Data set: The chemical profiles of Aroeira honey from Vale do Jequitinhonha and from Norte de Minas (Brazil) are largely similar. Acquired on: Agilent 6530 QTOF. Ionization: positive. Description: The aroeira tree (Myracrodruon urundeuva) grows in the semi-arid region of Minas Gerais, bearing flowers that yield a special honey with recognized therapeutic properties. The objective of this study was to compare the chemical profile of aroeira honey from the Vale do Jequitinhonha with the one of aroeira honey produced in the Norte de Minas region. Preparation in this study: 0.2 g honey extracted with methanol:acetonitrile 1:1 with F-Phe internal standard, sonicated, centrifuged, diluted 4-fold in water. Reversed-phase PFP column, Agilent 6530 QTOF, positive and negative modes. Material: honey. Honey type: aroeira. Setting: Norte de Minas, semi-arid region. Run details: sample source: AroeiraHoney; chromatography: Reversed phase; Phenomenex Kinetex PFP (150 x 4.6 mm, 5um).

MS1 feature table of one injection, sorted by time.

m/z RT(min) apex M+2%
387.132 10.46 1.0e3 -
152.981 10.46 1.0e3 -
183.092 10.47 2.6e3 -
287.111 10.47 2.1e3 -
138.090 10.47 2.1e3 -
116.931 10.47 1.3e3 -
235.026 10.47 1.3e3 -
356.190 10.47 1.1e3 -
122.126 10.47 1.1e3 -
139.006 10.47 1.0e3 -
365.109 10.47 9.7e2 -
343.172 10.47 9.3e2 -
263.127 10.47 9.3e2 -
351.169 10.47 9.0e2 -
311.021 10.47 8.9e2 -
328.145 10.47 8.5e2 -
200.059 10.48 2.2e3 -
261.129 10.48 2.1e3 -
244.942 10.48 1.8e3 -
211.006 10.49 1.5e3 -
167.061 10.49 1.3e3 -
159.083 10.49 8.5e2 -
312.164 10.50 1.3e3 -
227.117 10.50 1.1e3 -
139.009 10.50 1.1e3 -
134.894 10.50 1.0e3 -
539.268 10.50 1.2e3 -
137.097 10.50 1.1e3 -
313.175 10.50 1.0e3 -
365.106 10.50 9.2e2 -
356.180 10.50 8.8e2 -
148.079 10.50 8.5e2 -
473.830 10.51 9.0e2 -
113.059 10.51 8.7e2 -
347.123 10.52 2.5e3 -
209.114 10.52 2.2e3 -
305.161 10.52 1.1e3 -
200.061 10.53 2.1e3 -
209.117 10.53 2.1e3 -
249.146 10.53 1.5e3 -
388.130 10.53 1.5e3 -
355.130 10.53 1.4e3 -
125.096 10.53 1.1e3 -
164.930 10.53 9.3e2 -
186.150 10.54 1.5e3 -
193.929 10.54 1.2e3 -
209.154 10.54 1.1e3 -
216.980 10.54 9.2e2 -
197.049 10.55 3.0e3 -
199.065 10.55 1.6e3 -
167.037 10.55 1.3e3 -
377.216 10.55 1.3e3 -
303.145 10.55 1.3e3 -
335.098 10.56 2.1e3 -
303.180 10.56 1.7e3 -
323.138 10.56 1.3e3 -
217.107 10.57 2.5e3 -
477.203 10.57 1.9e3 -
137.965 10.57 1.4e3 -
261.126 10.58 1.8e3 -
287.109 10.58 1.2e3 -
349.185 10.58 9.0e2 -
304.180 10.58 8.6e2 -
241.944 10.59 2.8e3 -
239.127 10.59 1.4e3 -
162.114 10.59 9.4e2 -
443.802 10.59 8.5e2 -
179.143 10.60 3.2e3 -
173.081 10.60 2.9e3 -
111.044 10.60 1.9e3 -
303.176 10.60 1.7e3 -
281.095 10.60 1.4e3 -
111.090 10.60 1.4e3 -
371.158 10.60 1.1e3 -
127.074 10.61 1.4e3 -
281.093 10.61 1.4e3 -
223.095 10.61 9.0e2 -
339.135 10.61 3.0e3 -
367.069 10.61 1.5e3 -
155.069 10.61 1.4e3 -
287.146 10.61 1.2e3 -
331.114 10.61 9.5e2 -
382.149 10.62 1.5e3 -
165.090 10.62 9.7e2 -
350.103 10.62 9.3e2 -
163.123 10.62 8.7e2 -
460.276 10.63 1.8e3 -
251.126 10.63 1.5e3 -
189.055 10.63 1.4e3 -
267.114 10.63 1.3e3 -
391.286 10.63 1.2e3 -
150.092 10.63 1.1e3 -
201.125 10.64 1.4e3 -
116.933 10.64 1.2e3 -
355.105 10.64 1.1e3 -
443.247 10.64 1.0e3 -
122.130 10.64 9.5e2 -
135.119 10.64 9.0e2 -
309.122 10.64 8.8e2 -
167.068 10.65 1.4e3 -
